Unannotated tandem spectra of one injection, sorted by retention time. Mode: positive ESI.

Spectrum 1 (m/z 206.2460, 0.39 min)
peaks = {80.0785: 209, 102.0520: 300, 110.0679: 271, 110.0825: 226, 124.8831: 203, 136.0954: 249, 140.0466: 249, 142.0505: 277, 144.0687: 237, 154.0049: 294, 159.0433: 203, 160.1720: 271, 166.0882: 243, 170.1217: 610, 176.0178: 288, 177.0515: 249, 181.0372: 226, 186.1190: 215, 187.0622: 203, 187.0973: 209, 188.0459: 215, 188.1246: 1000, 188.1549: 356, 189.0842: 317, 189.1319: 418, 192.0260: 271, 198.1092: 328}

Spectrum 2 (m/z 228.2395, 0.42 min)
peaks = {86.0569: 361, 103.0571: 311, 110.0724: 899, 116.0706: 764, 117.0929: 496, 120.0787: 361, 127.1618: 353, 128.9497: 437, 135.1248: 336, 137.0584: 370, 141.9395: 496, 142.0865: 412, 149.0626: 269, 152.0436: 235, 166.0806: 1000, 167.0719: 378, 167.1437: 420, 168.0355: 370, 171.0747: 622, 173.0688: 403, 184.0919: 244, 196.0566: 277, 197.0078: 319, 197.0608: 302, 201.1262: 353, 208.0706: 344, 209.1771: 328, 211.1068: 412, 211.1588: 235, 213.0918: 328, 222.1350: 344, 226.1083: 302}

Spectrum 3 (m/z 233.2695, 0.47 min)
peaks = {100.9730: 346, 103.0954: 421, 105.9413: 467, 106.0498: 402, 112.0480: 458, 118.0836: 1000, 121.0601: 336, 126.9649: 477, 132.1030: 383, 136.9960: 523, 145.9673: 402, 149.8512: 449, 152.0343: 458, 160.1302: 318, 163.9701: 355, 165.0088: 318, 170.0332: 346, 173.9842: 421, 175.1172: 336, 187.1423: 449, 187.7716: 430, 193.9981: 383, 196.0767: 542, 207.9680: 505, 212.1409: 411, 213.1506: 608, 214.9760: 486, 215.1348: 626, 217.9827: 364, 220.1857: 318, 230.8163: 505, 230.8375: 383, 230.8828: 346, 231.0770: 393, 231.1217: 355, 231.1664: 860}

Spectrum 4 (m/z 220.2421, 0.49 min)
peaks = {83.0620: 325, 93.9959: 701, 103.0530: 532, 104.0472: 610, 114.9458: 558, 130.0506: 481, 131.0008: 571, 132.0482: 598, 132.0825: 598, 132.1032: 598, 149.0971: 675, 156.0796: 688, 157.7996: 598, 158.0572: 935, 173.0982: 740, 173.1281: 727, 175.8289: 247, 176.1151: 1000, 177.0023: 507, 183.0626: 351, 185.1198: 649, 187.0388: 675, 191.1293: 429, 193.0211: 481, 198.1076: 740, 201.1189: 558, 202.1271: 507, 203.0901: 598, 203.1213: 351}

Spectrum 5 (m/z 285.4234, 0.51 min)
peaks = {111.1107: 391, 121.0996: 272, 129.0609: 500, 141.1588: 402, 143.1111: 163, 148.9903: 522, 156.0797: 478, 157.1293: 54, 167.0806: 489, 173.0957: 511, 183.0493: 380, 183.1152: 1000, 184.0251: 565, 209.1204: 457, 221.0370: 293, 228.1234: 620, 229.1688: 130, 243.2314: 478, 257.2466: 457, 265.2967: 261, 269.2393: 652, 283.1101: 478, 283.1469: 391, 283.2660: 424}

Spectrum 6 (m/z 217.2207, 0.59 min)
peaks = {120.0815: 264, 146.0613: 755, 151.0180: 283, 156.0401: 1000, 157.0783: 962, 167.0524: 849, 173.0461: 566, 182.0896: 604, 187.1017: 547, 197.1065: 962, 200.0788: 887, 203.0195: 755, 215.1514: 453}

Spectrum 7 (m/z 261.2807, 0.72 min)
peaks = {130.0686: 763, 132.0957: 780, 166.9672: 712, 177.0075: 644, 197.1256: 644, 198.1130: 644, 208.1343: 424, 213.0750: 542, 239.0782: 1000, 243.1188: 678, 244.1008: 237, 244.9315: 576, 245.1153: 695, 246.0040: 712, 259.0974: 644, 259.1262: 831}

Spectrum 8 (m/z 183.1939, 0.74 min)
peaks = {85.9206: 337, 90.1187: 337, 97.9687: 551, 105.1175: 316, 122.0978: 449, 123.0428: 520, 127.0388: 1000, 132.9529: 429, 136.1658: 408, 137.0215: 479, 139.0695: 398, 141.0570: 316, 141.8853: 377, 141.9541: 673, 142.9641: 622, 143.0182: 122, 143.9525: 449, 145.0024: 357, 156.9608: 408, 159.9614: 429, 164.0159: 377, 165.8994: 449, 166.1275: 429, 181.0697: 530, 181.1266: 561}

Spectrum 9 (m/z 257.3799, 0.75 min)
peaks = {112.9280: 482, 135.1136: 821, 160.9066: 785, 162.8991: 518, 164.1790: 768, 179.1131: 1000, 195.0082: 643, 195.1304: 964, 208.0970: 232, 213.9618: 821, 217.0200: 768, 219.0208: 589, 228.0554: 1000, 229.2168: 785, 239.1428: 750, 240.1501: 803, 243.1598: 607, 255.1156: 803, 255.2746: 625}

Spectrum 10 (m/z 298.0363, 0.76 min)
peaks = {137.0798: 721, 153.1575: 508, 159.9967: 590, 183.1029: 656, 187.0687: 639, 188.0715: 639, 192.9712: 688, 213.1012: 656, 221.0486: 787, 231.0762: 754, 237.0948: 1000, 239.2198: 524, 241.0589: 738, 251.0890: 524, 255.2523: 820, 257.2431: 590, 271.2671: 656, 278.1200: 508, 279.0596: 639, 279.2327: 394, 281.2447: 590, 283.0763: 738, 283.1767: 475, 283.2638: 508}

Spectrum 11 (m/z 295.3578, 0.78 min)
peaks = {120.0768: 371, 160.0595: 322, 160.1386: 307, 161.8493: 428, 162.1355: 343, 169.1184: 250, 187.0305: 329, 204.0608: 264, 222.9340: 143, 239.2350: 300, 247.1099: 350, 255.0583: 293, 255.2236: 300, 257.7443: 93, 259.1165: 250, 259.8698: 157, 276.1376: 293, 277.1120: 329, 278.1231: 264, 279.2326: 129, 293.1133: 286, 293.2415: 1000}

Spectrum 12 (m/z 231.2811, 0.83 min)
peaks = {95.0445: 222, 113.9667: 276, 114.9566: 216, 116.0665: 151, 118.0817: 422, 129.0475: 211, 133.9623: 135, 146.9910: 292, 151.0718: 286, 154.9805: 249, 155.0672: 303, 155.1069: 238, 156.0848: 81, 158.9542: 270, 160.1682: 146, 169.9660: 200, 174.0291: 238, 183.1085: 454, 184.1127: 249, 185.1228: 238, 188.1101: 260, 211.1078: 168, 211.9905: 222, 213.1103: 227, 228.2693: 43, 228.7746: 124, 229.0199: 227, 229.1146: 1000, 229.1533: 459, 229.2082: 232, 229.2534: 65}

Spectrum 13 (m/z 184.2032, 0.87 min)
peaks = {99.0809: 727, 127.0327: 1000, 141.9553: 659, 142.1896: 318, 143.9532: 909, 144.0009: 704, 153.0524: 409, 155.0825: 386}

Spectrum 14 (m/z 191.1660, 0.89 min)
peaks = {112.0190: 262, 120.0534: 163, 121.9686: 192, 123.9632: 142, 125.9852: 354, 128.9799: 319, 131.0035: 369, 144.0701: 312, 144.0939: 312, 145.0533: 312, 145.0869: 716, 147.0594: 270, 148.0620: 298, 148.9883: 383, 149.9602: 305, 151.9563: 298, 156.9614: 277, 157.0112: 270, 167.9814: 298, 169.9767: 241, 171.0160: 383, 174.9888: 312, 189.0719: 1000, 189.1298: 199}

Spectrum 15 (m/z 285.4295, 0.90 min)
peaks = {112.1201: 428, 136.1152: 450, 143.0449: 396, 152.1550: 352, 155.1518: 77, 156.0777: 417, 160.1307: 319, 178.9540: 417, 181.1621: 571, 183.0552: 461, 183.1010: 319, 186.9116: 725, 188.0668: 439, 204.9695: 494, 225.1061: 198, 227.9752: 264, 229.9926: 517, 237.0100: 505, 237.2272: 406, 239.1007: 341, 248.2478: 385, 250.9954: 428, 253.1405: 363, 256.2430: 428, 257.2537: 319, 282.2210: 242, 283.0841: 341, 283.1257: 428, 283.1497: 428, 283.2582: 1000}

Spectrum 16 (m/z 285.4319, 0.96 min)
peaks = {110.0688: 526, 116.1138: 632, 137.0522: 579, 167.0474: 592, 167.1452: 539, 188.1075: 619, 209.1236: 645, 219.2070: 842, 225.1028: 566, 226.2177: 500, 228.0290: 408, 230.0617: 118, 232.0488: 645, 232.2065: 289, 232.7890: 145, 235.1478: 263, 237.2150: 447, 239.9350: 329, 243.2278: 474, 244.9914: 658, 247.2484: 750, 249.1104: 698, 254.0972: 461, 257.2374: 513, 257.2612: 447, 267.2225: 605, 279.0008: 619, 283.1239: 605, 283.1708: 237, 283.2632: 1000}

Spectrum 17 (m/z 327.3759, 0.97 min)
peaks = {117.9823: 189, 127.0706: 342, 129.9737: 441, 136.8938: 279, 151.1160: 360, 182.0844: 423, 183.0846: 180, 183.1088: 478, 208.9970: 288, 225.1118: 450, 233.7494: 261, 238.0125: 288, 239.2574: 342, 265.0153: 315, 265.1513: 270, 267.2648: 414, 269.1124: 333, 281.1320: 478, 285.2788: 1000, 309.0433: 243, 309.1343: 99, 311.2404: 216, 325.1857: 279}

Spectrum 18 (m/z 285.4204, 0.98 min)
peaks = {95.0837: 299, 117.0918: 381, 141.1619: 410, 143.1214: 313, 144.0775: 291, 155.0852: 261, 164.1495: 246, 175.0629: 403, 181.1599: 381, 191.1084: 321, 193.9929: 373, 194.9733: 284, 209.2250: 358, 215.1377: 291, 219.2218: 410, 223.1019: 321, 225.2111: 261, 227.0123: 276, 227.0963: 410, 237.2203: 1000, 239.0213: 284, 239.8834: 336, 240.0683: 381, 241.2228: 388, 242.0889: 433, 243.2295: 328, 244.9861: 507, 247.0834: 403, 258.2509: 269, 265.2397: 313, 267.2267: 336, 276.2797: 306, 279.0117: 306, 283.1514: 306, 283.1751: 336, 283.2595: 343}

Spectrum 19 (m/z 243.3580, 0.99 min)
peaks = {109.1006: 548, 115.0553: 452, 119.0810: 538, 128.9531: 473, 151.0749: 419, 154.9415: 387, 163.0703: 495, 178.0957: 376, 181.0876: 516, 183.1005: 1000, 184.1107: 365, 188.0782: 301, 195.1428: 387, 210.8746: 129, 218.1808: 65}

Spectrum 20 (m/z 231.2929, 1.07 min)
peaks = {76.9150: 312, 84.0244: 58, 114.0541: 260, 116.0710: 208, 116.9645: 318, 118.0854: 597, 132.1059: 305, 158.9696: 370, 167.9206: 318, 183.1090: 805, 184.1174: 305, 189.9653: 214, 190.9704: 292, 192.9720: 273, 193.9794: 299, 203.1807: 338, 209.1843: 253, 211.1458: 344, 229.1160: 1000, 229.1593: 331, 229.2207: 195}

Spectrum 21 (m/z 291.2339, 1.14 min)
peaks = {114.1282: 102, 116.1030: 291, 118.1119: 213, 123.0475: 220, 130.0621: 339, 139.8334: 205, 160.1291: 1000, 165.0602: 370, 182.0869: 425, 183.1087: 252, 191.1791: 457, 200.9720: 307, 228.9402: 527, 228.9733: 102, 229.0516: 87, 248.0341: 394, 273.2408: 244, 279.1003: 213, 289.2974: 244}

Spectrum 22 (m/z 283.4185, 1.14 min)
peaks = {77.0388: 390, 125.1288: 430, 132.0027: 360, 136.8169: 200, 137.1383: 380, 181.0118: 530, 193.9929: 1000, 205.1229: 410, 205.1429: 370, 216.1683: 260, 222.0797: 250, 222.1034: 430, 223.2020: 420, 225.1206: 450, 226.1398: 390, 230.0826: 460, 237.2301: 280, 239.0510: 410, 239.1433: 270, 240.0704: 320, 241.1105: 280, 244.9632: 280, 245.2187: 400, 247.2325: 490, 257.2308: 360, 263.0009: 430, 265.2484: 90, 267.0662: 560, 267.1833: 450, 270.0335: 490, 281.1051: 360}

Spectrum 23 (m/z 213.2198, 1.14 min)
peaks = {123.0409: 740, 133.1000: 820, 143.1113: 660, 152.0664: 580, 153.0445: 460, 172.9676: 860, 173.1639: 680, 177.1667: 960, 191.1213: 240, 195.1114: 620, 195.1392: 680, 202.9996: 1000, 211.0500: 880, 211.0953: 660}

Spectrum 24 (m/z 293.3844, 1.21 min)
peaks = {102.0878: 447, 120.0857: 447, 136.0730: 659, 137.0310: 542, 142.1226: 353, 147.0319: 471, 147.0536: 353, 160.1322: 1000, 161.0557: 459, 166.1560: 294, 166.9164: 400, 183.0977: 835, 235.0864: 683, 251.1051: 235, 252.8423: 200, 254.9316: 506, 268.9325: 294, 268.9945: 506, 271.1691: 483, 273.1091: 671, 273.2176: 412, 275.1880: 412, 277.1043: 483, 277.1183: 271, 277.1235: 424, 291.0631: 459, 291.0884: 436, 291.1616: 188, 291.2261: 424}

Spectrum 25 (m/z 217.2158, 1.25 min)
peaks = {105.0299: 477, 132.0209: 880, 141.0572: 582, 141.0950: 463, 146.0661: 1000, 155.0647: 552, 156.0002: 806, 158.9617: 537, 159.0721: 761, 159.9315: 776, 166.0970: 836, 173.0382: 671, 173.9660: 552, 176.9310: 313, 179.1213: 597, 182.0466: 149, 193.9651: 254, 197.0533: 194, 197.7998: 418, 199.0864: 477, 199.1285: 567, 200.9719: 567, 201.0114: 627, 201.1497: 582, 208.8185: 269, 214.9937: 806, 215.0433: 656, 215.0963: 492, 215.1278: 731}

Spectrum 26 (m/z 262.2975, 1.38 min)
peaks = {109.0971: 500, 130.0462: 489, 130.0735: 644, 132.1041: 622, 134.0060: 634, 142.0492: 500, 143.0660: 533, 144.0841: 634, 150.0513: 422, 152.1008: 322, 198.1083: 389, 213.0696: 422, 216.0250: 433, 216.0952: 511, 219.1067: 522, 225.1862: 289, 226.9574: 267, 234.8761: 344, 244.0733: 444, 244.1230: 378, 245.0878: 367, 245.1252: 1000, 246.0888: 411, 247.0761: 467}

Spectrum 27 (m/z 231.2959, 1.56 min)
peaks = {103.0873: 472, 113.9600: 483, 115.0759: 483, 116.0674: 583, 128.9500: 461, 132.0962: 593, 139.8473: 363, 142.0489: 505, 144.9574: 549, 144.9929: 539, 151.0324: 374, 155.0669: 417, 155.1066: 385, 159.1421: 539, 167.1113: 198, 171.0023: 483, 180.0357: 483, 182.9683: 450, 185.0412: 308, 188.0197: 428, 189.9591: 561, 190.9709: 352, 192.9767: 604, 197.0307: 483, 203.9558: 494, 207.9650: 385, 209.0856: 352, 213.1564: 396, 217.1021: 428, 221.2320: 132, 229.0722: 374, 229.1555: 1000, 229.2108: 341}

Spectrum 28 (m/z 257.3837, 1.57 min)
peaks = {127.1106: 865, 143.1086: 904, 181.7779: 654, 195.0832: 712, 207.8761: 635, 219.2123: 769, 224.1598: 212, 235.0374: 1000, 236.0268: 308, 239.1485: 788, 240.9834: 769, 255.1347: 885, 255.2269: 500}

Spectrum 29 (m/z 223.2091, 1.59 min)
peaks = {74.8730: 287, 81.0883: 194, 95.9721: 380, 107.1347: 434, 120.9093: 302, 128.9774: 263, 141.9579: 326, 146.0565: 388, 150.1122: 310, 157.8398: 201, 159.9819: 101, 162.1131: 349, 168.1163: 504, 174.0790: 271, 174.9885: 450, 180.1161: 403, 181.0761: 279, 182.9817: 395, 183.8067: 116, 183.9686: 209, 203.9505: 271, 204.9378: 263, 205.1059: 310, 207.1310: 279, 217.2756: 201, 220.0945: 263, 221.0765: 1000, 221.1171: 341}

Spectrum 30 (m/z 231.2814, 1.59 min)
peaks = {100.9712: 366, 112.9938: 465, 115.0527: 465, 143.9456: 267, 144.9548: 495, 151.0327: 515, 169.0542: 525, 185.1635: 406, 188.9763: 515, 189.9568: 436, 213.0755: 297, 213.1103: 129, 229.0245: 436, 229.0847: 614, 229.1570: 1000, 229.2112: 386}

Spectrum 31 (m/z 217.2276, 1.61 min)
peaks = {99.0430: 735, 105.0689: 857, 125.0464: 878, 130.9987: 979, 137.1010: 694, 141.0052: 714, 156.9610: 265, 172.1403: 102, 183.1167: 918, 194.0399: 572, 201.9209: 245, 211.0124: 612, 215.0463: 1000}

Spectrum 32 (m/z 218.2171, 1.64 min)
peaks = {98.0690: 746, 112.0312: 746, 142.9897: 619, 149.1068: 730, 155.1017: 635, 174.9943: 809, 200.1292: 651, 201.1241: 1000}

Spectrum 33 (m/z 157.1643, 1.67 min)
peaks = {97.0646: 436, 107.9454: 394, 108.0260: 192, 110.0664: 340, 112.0247: 1000, 128.9503: 606, 130.9825: 575, 138.9709: 383, 139.9602: 458, 141.0877: 617, 141.8604: 287, 141.9595: 479, 142.9824: 394}

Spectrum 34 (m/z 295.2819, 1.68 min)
peaks = {93.0661: 319, 93.1314: 176, 103.0567: 341, 103.0709: 264, 108.1271: 324, 120.0792: 917, 121.0816: 258, 136.0696: 280, 141.0471: 192, 149.0504: 286, 149.1306: 242, 156.0617: 203, 160.1307: 1000, 161.1384: 269, 166.0855: 780, 166.1220: 253, 167.0928: 209, 182.0772: 417, 186.0870: 242, 197.0497: 214, 203.0554: 269, 208.9786: 170, 216.2550: 225, 219.0555: 176, 221.2225: 231, 233.0975: 247, 235.0949: 209, 239.2376: 214, 251.9119: 225, 252.2405: 209, 257.2507: 445, 273.0981: 236, 278.1035: 483, 279.0724: 231, 293.1748: 214, 293.2452: 478}

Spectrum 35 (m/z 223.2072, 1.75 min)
peaks = {113.9580: 338, 133.0125: 692, 141.9541: 538, 143.1110: 569, 145.0144: 554, 149.9949: 677, 152.9950: 462, 176.9996: 631, 182.9860: 692, 193.0182: 1000, 198.0823: 354, 200.9744: 508, 205.1311: 708, 205.1767: 631, 205.1966: 892, 207.0592: 631, 207.0907: 446, 207.1337: 400, 208.1344: 508, 221.0752: 415}

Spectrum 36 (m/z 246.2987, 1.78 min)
peaks = {109.0648: 421, 110.9765: 558, 131.1034: 337, 153.0838: 158, 167.1449: 284, 170.0826: 495, 184.0359: 474, 185.0794: 1000, 185.1227: 358, 192.9797: 621, 201.1101: 463, 204.9860: 442, 221.1583: 579, 227.0711: 305, 243.9830: 274, 244.0545: 421, 244.0825: 337}

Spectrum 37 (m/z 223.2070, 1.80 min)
peaks = {92.9515: 656, 109.0670: 1000, 142.9662: 891, 179.0576: 625, 180.1242: 656, 183.0953: 547, 216.7934: 78}

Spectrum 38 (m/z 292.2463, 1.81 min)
peaks = {109.8956: 280, 115.0698: 210, 120.0786: 414, 121.0516: 145, 123.0277: 108, 123.0436: 161, 123.0674: 161, 123.1072: 75, 123.9010: 70, 139.0369: 441, 142.9543: 156, 145.1034: 194, 146.9670: 194, 148.0472: 151, 160.0852: 215, 160.1318: 1000, 165.0526: 177, 166.0881: 220, 182.0800: 156, 186.0907: 204, 203.0649: 183, 205.0935: 376, 219.0567: 247, 249.0600: 210, 249.1323: 290, 251.9480: 204, 254.2208: 247, 273.2147: 237, 274.1331: 172, 278.0920: 129}

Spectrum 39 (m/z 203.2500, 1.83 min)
peaks = {115.0933: 607, 145.8379: 661, 147.0683: 482, 151.0695: 768, 161.0080: 768, 185.1257: 1000, 188.0723: 929, 189.1214: 768, 197.0312: 107}

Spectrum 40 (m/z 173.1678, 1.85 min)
peaks = {103.9926: 672, 111.0794: 1000, 114.0858: 500, 119.0937: 688, 130.9988: 500, 139.0722: 797, 140.0831: 453, 153.1290: 656, 153.9939: 532, 155.0698: 578, 158.1200: 625, 171.1615: 703}

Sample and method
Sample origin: Homo sapiens
Instrument: maXis
Study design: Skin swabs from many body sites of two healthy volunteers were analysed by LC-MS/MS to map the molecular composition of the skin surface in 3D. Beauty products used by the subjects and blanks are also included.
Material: skin swab
Extract: ethanol-water (1:1)
Method: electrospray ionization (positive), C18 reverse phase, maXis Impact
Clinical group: healthy
Project: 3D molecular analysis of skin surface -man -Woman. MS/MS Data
